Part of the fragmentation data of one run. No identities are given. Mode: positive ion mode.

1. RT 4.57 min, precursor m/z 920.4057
329.147, int 1.000 / 723.053, int 0.642 / 749.297, int 0.585 / 791.809, int 0.547 / 245.076, int 0.519 / 136.071, int 0.500 / 219.065, int 0.490 / 512.224, int 0.481 / 703.927, int 0.481 / 815.777, int 0.481 / 736.337, int 0.472 / 744.315, int 0.472 / 654.949, int 0.462 / 522.242, int 0.453 / 740.718, int 0.443 / 621.878, int 0.425 / 845.135, int 0.425 / 184.006, int 0.415

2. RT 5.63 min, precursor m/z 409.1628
409.163, int 1.000 / 227.981, int 0.121 / 78.965, int 0.098 / 202.109, int 0.095 / 354.169, int 0.094 / 202.149, int 0.092 / 55.900, int 0.089 / 297.061, int 0.089 / 95.083, int 0.088 / 308.175, int 0.088 / 238.896, int 0.086 / 149.011, int 0.084 / 224.104, int 0.084 / 265.259, int 0.083 / 294.941, int 0.083 / 184.074, int 0.080 / 142.030, int 0.078 / 222.059, int 0.078

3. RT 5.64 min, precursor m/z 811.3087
425.135, int 1.000 / 426.140, int 0.315 / 184.074, int 0.104 / 427.132, int 0.095 / 428.146, int 0.070 / 201.136, int 0.061 / 401.053, int 0.052 / 426.205, int 0.050 / 429.412, int 0.047 / 409.172, int 0.045 / 678.996, int 0.045 / 409.215, int 0.044 / 425.207, int 0.044 / 510.252, int 0.043 / 542.344, int 0.043 / 427.828, int 0.042 / 300.012, int 0.041 / 694.923, int 0.040

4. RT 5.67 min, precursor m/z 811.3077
425.138, int 1.000 / 138.906, int 0.133 / 409.163, int 0.115 / 410.177, int 0.113 / 427.145, int 0.113 / 118.082, int 0.109 / 209.003, int 0.109 / 543.686, int 0.106 / 284.007, int 0.104 / 184.072, int 0.099 / 214.147, int 0.099 / 287.141, int 0.097 / 557.948, int 0.097 / 597.864, int 0.095 / 588.809, int 0.088 / 693.299, int 0.086 / 334.234, int 0.081 / 400.842, int 0.079

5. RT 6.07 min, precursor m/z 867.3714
453.167, int 1.000 / 454.171, int 0.287 / 455.164, int 0.192 / 437.194, int 0.130 / 456.157, int 0.066 / 438.203, int 0.040 / 605.542, int 0.038 / 453.236, int 0.032 / 446.937, int 0.029 / 684.949, int 0.029 / 232.096, int 0.026 / 166.160, int 0.024 / 527.224, int 0.023 / 513.120, int 0.022 / 341.314, int 0.022 / 393.312, int 0.022 / 679.181, int 0.022 / 456.774, int 0.021

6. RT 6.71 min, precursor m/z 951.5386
496.339, int 1.000 / 497.343, int 0.710 / 498.260, int 0.401 / 499.263, int 0.278 / 184.075, int 0.217 / 476.271, int 0.210 / 519.326, int 0.202 / 454.284, int 0.172 / 497.398, int 0.152 / 359.125, int 0.145 / 500.272, int 0.145 / 313.816, int 0.141 / 496.411, int 0.124 / 496.457, int 0.124 / 627.532, int 0.124 / 104.104, int 0.117 / 518.338, int 0.117 / 932.621, int 0.113

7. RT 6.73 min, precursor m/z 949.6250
496.339, int 1.000 / 497.341, int 0.224 / 184.073, int 0.119 / 104.106, int 0.091 / 498.345, int 0.081 / 478.332, int 0.063 / 460.253, int 0.055 / 518.319, int 0.055 / 459.240, int 0.052 / 496.135, int 0.048 / 258.117, int 0.046 / 459.365, int 0.039 / 358.996, int 0.037 / 499.900, int 0.037 / 627.298, int 0.037 / 498.256, int 0.034 / 427.231, int 0.034 / 649.289, int 0.034

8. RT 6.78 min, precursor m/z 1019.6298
496.340, int 1.000 / 497.342, int 0.584 / 518.319, int 0.394 / 519.331, int 0.228 / 544.342, int 0.224 / 502.366, int 0.208 / 104.107, int 0.159 / 458.105, int 0.159 / 184.074, int 0.157 / 522.359, int 0.153 / 329.833, int 0.146 / 544.401, int 0.139 / 459.251, int 0.133 / 534.277, int 0.133 / 520.320, int 0.128 / 342.792, int 0.126 / 74.877, int 0.124 / 955.881, int 0.122

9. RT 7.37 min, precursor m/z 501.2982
461.264, int 1.000 / 341.306, int 0.154 / 462.265, int 0.131 / 120.963, int 0.093 / 443.253, int 0.091 / 164.007, int 0.082 / 477.221, int 0.068 / 381.298, int 0.068 / 342.302, int 0.063 / 444.273, int 0.059 / 153.093, int 0.058 / 247.210, int 0.058 / 175.126, int 0.057 / 119.960, int 0.056 / 291.235, int 0.055 / 293.134, int 0.055 / 461.169, int 0.055 / 104.108, int 0.053

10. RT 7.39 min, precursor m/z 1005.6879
524.370, int 1.000 / 525.374, int 0.295 / 546.355, int 0.143 / 526.279, int 0.100 / 526.370, int 0.070 / 525.431, int 0.069 / 184.072, int 0.066 / 539.292, int 0.063 / 524.459, int 0.055 / 203.156, int 0.044 / 294.245, int 0.044 / 783.558, int 0.043 / 104.110, int 0.042 / 300.153, int 0.042 / 504.288, int 0.042 / 868.614, int 0.042 / 408.885, int 0.040 / 353.257, int 0.039

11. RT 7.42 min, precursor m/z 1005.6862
524.372, int 1.000 / 546.355, int 0.385 / 525.371, int 0.350 / 547.353, int 0.150 / 104.106, int 0.137 / 548.347, int 0.099 / 506.353, int 0.098 / 711.416, int 0.098 / 378.180, int 0.086 / 527.274, int 0.086 / 64.994, int 0.085 / 524.445, int 0.085 / 299.096, int 0.081 / 482.328, int 0.076 / 551.511, int 0.072 / 606.542, int 0.071 / 398.680, int 0.070 / 614.489, int 0.070

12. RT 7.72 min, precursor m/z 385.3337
324.326, int 1.000 / 325.326, int 0.287 / 138.113, int 0.179 / 385.337, int 0.172 / 336.367, int 0.152 / 101.019, int 0.147 / 157.026, int 0.145 / 190.143, int 0.145 / 262.018, int 0.143 / 196.226, int 0.138 / 131.118, int 0.136 / 205.187, int 0.136 / 188.818, int 0.131 / 298.282, int 0.131 / 218.174, int 0.127 / 269.301, int 0.124 / 321.029, int 0.120 / 191.183, int 0.118

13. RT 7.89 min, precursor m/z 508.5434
508.545, int 1.000 / 184.074, int 0.307 / 369.343, int 0.217 / 276.106, int 0.193 / 348.294, int 0.191 / 130.076, int 0.147 / 157.083, int 0.142 / 255.228, int 0.142 / 270.951, int 0.140 / 361.282, int 0.133 / 86.097, int 0.128 / 258.276, int 0.128 / 260.935, int 0.128 / 265.165, int 0.128 / 242.274, int 0.126 / 196.984, int 0.123 / 321.247, int 0.123 / 103.019, int 0.121

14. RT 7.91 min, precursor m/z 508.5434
508.546, int 1.000 / 369.341, int 0.440 / 86.103, int 0.185 / 338.342, int 0.178 / 370.339, int 0.176 / 215.146, int 0.174 / 256.271, int 0.169 / 81.071, int 0.147 / 185.076, int 0.135 / 211.109, int 0.135 / 341.160, int 0.133 / 95.079, int 0.131 / 184.074, int 0.131 / 252.811, int 0.129 / 160.030, int 0.126 / 98.980, int 0.122 / 128.983, int 0.120 / 101.059, int 0.117

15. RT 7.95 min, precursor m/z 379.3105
379.308, int 1.000 / 182.083, int 0.236 / 184.071, int 0.096 / 158.922, int 0.086 / 196.095, int 0.079 / 132.138, int 0.074 / 213.069, int 0.072 / 237.140, int 0.071 / 144.132, int 0.068 / 211.010, int 0.067 / 321.235, int 0.067 / 160.130, int 0.062 / 95.087, int 0.061 / 183.052, int 0.060 / 308.219, int 0.057 / 195.086, int 0.052 / 228.977, int 0.052 / 131.086, int 0.050

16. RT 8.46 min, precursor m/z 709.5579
184.073, int 1.000 / 353.266, int 0.421 / 379.282, int 0.417 / 185.074, int 0.258 / 86.096, int 0.135 / 354.267, int 0.122 / 707.329, int 0.094 / 380.285, int 0.093 / 184.114, int 0.079 / 291.088, int 0.077 / 47.941, int 0.074 / 187.078, int 0.074 / 358.062, int 0.073 / 228.085, int 0.071 / 664.378, int 0.069 / 125.001, int 0.068 / 405.115, int 0.068 / 473.155, int 0.068

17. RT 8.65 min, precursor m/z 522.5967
522.599, int 1.000 / 85.076, int 0.150 / 512.387, int 0.133 / 504.266, int 0.131 / 390.263, int 0.123 / 172.138, int 0.121 / 502.406, int 0.117 / 97.096, int 0.113 / 151.012, int 0.113 / 184.074, int 0.109 / 520.346, int 0.109 / 104.104, int 0.102 / 383.394, int 0.094 / 504.391, int 0.094 / 479.334, int 0.092 / 520.582, int 0.092 / 502.201, int 0.090 / 302.721, int 0.088

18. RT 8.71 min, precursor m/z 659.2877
659.284, int 1.000 / 184.073, int 0.280 / 583.253, int 0.115 / 191.147, int 0.094 / 304.106, int 0.094 / 86.095, int 0.089 / 125.000, int 0.085 / 339.049, int 0.082 / 241.036, int 0.078 / 465.238, int 0.078 / 519.698, int 0.077 / 337.049, int 0.076 / 393.095, int 0.076 / 656.533, int 0.076 / 264.091, int 0.075 / 526.181, int 0.072 / 321.083, int 0.071 / 503.503, int 0.071

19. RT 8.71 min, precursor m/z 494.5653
494.562, int 1.000 / 140.070, int 0.221 / 270.315, int 0.135 / 184.070, int 0.127 / 232.178, int 0.125 / 256.991, int 0.119 / 211.046, int 0.115 / 215.934, int 0.113 / 380.821, int 0.113 / 323.335, int 0.112 / 451.965, int 0.110 / 137.986, int 0.108 / 431.392, int 0.106 / 256.258, int 0.104 / 410.137, int 0.104 / 145.093, int 0.102 / 142.158, int 0.100 / 288.230, int 0.100

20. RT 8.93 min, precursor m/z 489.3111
489.312, int 1.000 / 326.312, int 0.131 / 254.051, int 0.112 / 251.034, int 0.111 / 226.093, int 0.109 / 293.138, int 0.106 / 163.816, int 0.100 / 418.362, int 0.097 / 314.270, int 0.095 / 440.051, int 0.095 / 203.182, int 0.091 / 487.292, int 0.089 / 261.934, int 0.088 / 446.979, int 0.084 / 487.357, int 0.080 / 199.094, int 0.078 / 410.471, int 0.078 / 311.260, int 0.077

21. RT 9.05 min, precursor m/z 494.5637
494.562, int 1.000 / 363.170, int 0.106 / 86.104, int 0.094 / 242.246, int 0.093 / 290.248, int 0.092 / 109.097, int 0.074 / 481.389, int 0.074 / 326.308, int 0.069 / 384.253, int 0.069 / 283.143, int 0.063 / 157.138, int 0.062 / 124.998, int 0.061 / 332.328, int 0.059 / 397.799, int 0.059 / 480.526, int 0.057 / 292.263, int 0.056 / 486.116, int 0.056 / 240.125, int 0.054

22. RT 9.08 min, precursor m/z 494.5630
494.565, int 1.000 / 242.260, int 0.181 / 374.373, int 0.173 / 492.541, int 0.157 / 111.118, int 0.122 / 270.311, int 0.115 / 336.301, int 0.107 / 121.062, int 0.101 / 284.290, int 0.101 / 452.036, int 0.100 / 239.174, int 0.098 / 254.288, int 0.097 / 95.081, int 0.093 / 270.280, int 0.090 / 362.280, int 0.089 / 440.150, int 0.089 / 151.007, int 0.087 / 438.325, int 0.087

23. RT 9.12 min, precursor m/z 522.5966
522.597, int 1.000 / 270.316, int 0.080 / 212.139, int 0.050 / 515.496, int 0.050 / 324.197, int 0.043 / 183.188, int 0.042 / 505.315, int 0.042 / 492.546, int 0.039 / 507.413, int 0.039 / 366.246, int 0.038 / 229.186, int 0.037 / 147.030, int 0.036 / 481.286, int 0.036 / 325.132, int 0.036 / 427.425, int 0.036 / 152.118, int 0.034 / 252.972, int 0.034 / 313.270, int 0.034

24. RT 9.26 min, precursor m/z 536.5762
536.578, int 1.000 / 282.282, int 0.246 / 174.102, int 0.136 / 265.275, int 0.110 / 284.295, int 0.109 / 264.273, int 0.095 / 397.366, int 0.078 / 184.077, int 0.077 / 256.268, int 0.077 / 247.241, int 0.073 / 388.267, int 0.072 / 175.121, int 0.070 / 225.165, int 0.067 / 125.016, int 0.065 / 279.167, int 0.064 / 244.809, int 0.062 / 266.280, int 0.062 / 83.082, int 0.061

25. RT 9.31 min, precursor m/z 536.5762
536.576, int 1.000 / 284.295, int 0.140 / 184.072, int 0.104 / 151.175, int 0.096 / 397.367, int 0.094 / 265.142, int 0.090 / 147.119, int 0.072 / 184.114, int 0.070 / 166.083, int 0.068 / 282.282, int 0.068 / 109.097, int 0.067 / 178.164, int 0.067 / 494.377, int 0.067 / 195.078, int 0.065 / 513.354, int 0.065 / 261.147, int 0.064 / 366.371, int 0.064 / 472.840, int 0.064

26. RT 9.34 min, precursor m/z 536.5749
536.576, int 1.000 / 284.288, int 0.091 / 162.052, int 0.074 / 249.070, int 0.070 / 184.073, int 0.067 / 264.268, int 0.064 / 88.073, int 0.063 / 217.098, int 0.062 / 520.599, int 0.062 / 225.132, int 0.060 / 288.314, int 0.060 / 98.064, int 0.057 / 415.666, int 0.057 / 458.926, int 0.055 / 299.323, int 0.054 / 287.006, int 0.053 / 479.355, int 0.053 / 179.099, int 0.052

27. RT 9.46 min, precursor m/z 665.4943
665.492, int 1.000 / 551.332, int 0.206 / 353.222, int 0.150 / 608.390, int 0.142 / 495.268, int 0.129 / 93.072, int 0.121 / 264.268, int 0.117 / 184.071, int 0.113 / 177.115, int 0.109 / 438.384, int 0.109 / 327.810, int 0.106 / 507.370, int 0.104 / 293.198, int 0.103 / 604.570, int 0.103 / 307.181, int 0.101 / 313.268, int 0.101 / 576.396, int 0.101 / 174.151, int 0.099

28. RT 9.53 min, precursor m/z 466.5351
466.533, int 1.000 / 178.135, int 0.184 / 184.074, int 0.162 / 464.505, int 0.134 / 464.426, int 0.131 / 198.013, int 0.129 / 191.032, int 0.126 / 242.283, int 0.126 / 293.036, int 0.126 / 402.404, int 0.126 / 244.259, int 0.124 / 239.157, int 0.115 / 366.331, int 0.115 / 386.760, int 0.115 / 240.241, int 0.112 / 265.210, int 0.112 / 423.329, int 0.112 / 166.045, int 0.105

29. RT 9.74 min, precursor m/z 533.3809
495.298, int 1.000 / 531.406, int 0.872 / 130.128, int 0.649 / 147.116, int 0.641 / 378.305, int 0.607 / 248.161, int 0.573 / 221.120, int 0.564 / 531.479, int 0.555 / 265.265, int 0.530 / 129.067, int 0.521 / 125.991, int 0.513 / 236.129, int 0.504 / 282.288, int 0.495 / 362.171, int 0.495 / 121.062, int 0.487 / 531.583, int 0.487 / 403.377, int 0.478 / 116.108, int 0.470

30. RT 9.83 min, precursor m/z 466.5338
466.534, int 1.000 / 242.287, int 0.147 / 464.425, int 0.111 / 394.347, int 0.103 / 426.294, int 0.098 / 156.089, int 0.087 / 426.993, int 0.083 / 377.297, int 0.078 / 348.992, int 0.075 / 184.077, int 0.074 / 462.507, int 0.074 / 298.317, int 0.070 / 231.125, int 0.069 / 399.276, int 0.069 / 188.068, int 0.067 / 314.041, int 0.067 / 404.296, int 0.067 / 326.301, int 0.066

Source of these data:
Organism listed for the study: Homo sapiens
Acquired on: maXis
Preparation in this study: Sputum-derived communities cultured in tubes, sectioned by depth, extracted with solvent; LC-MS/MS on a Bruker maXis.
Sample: material: sputum culture section
Project: 3D WinCF Tubes
Tags: cystic fibrosis
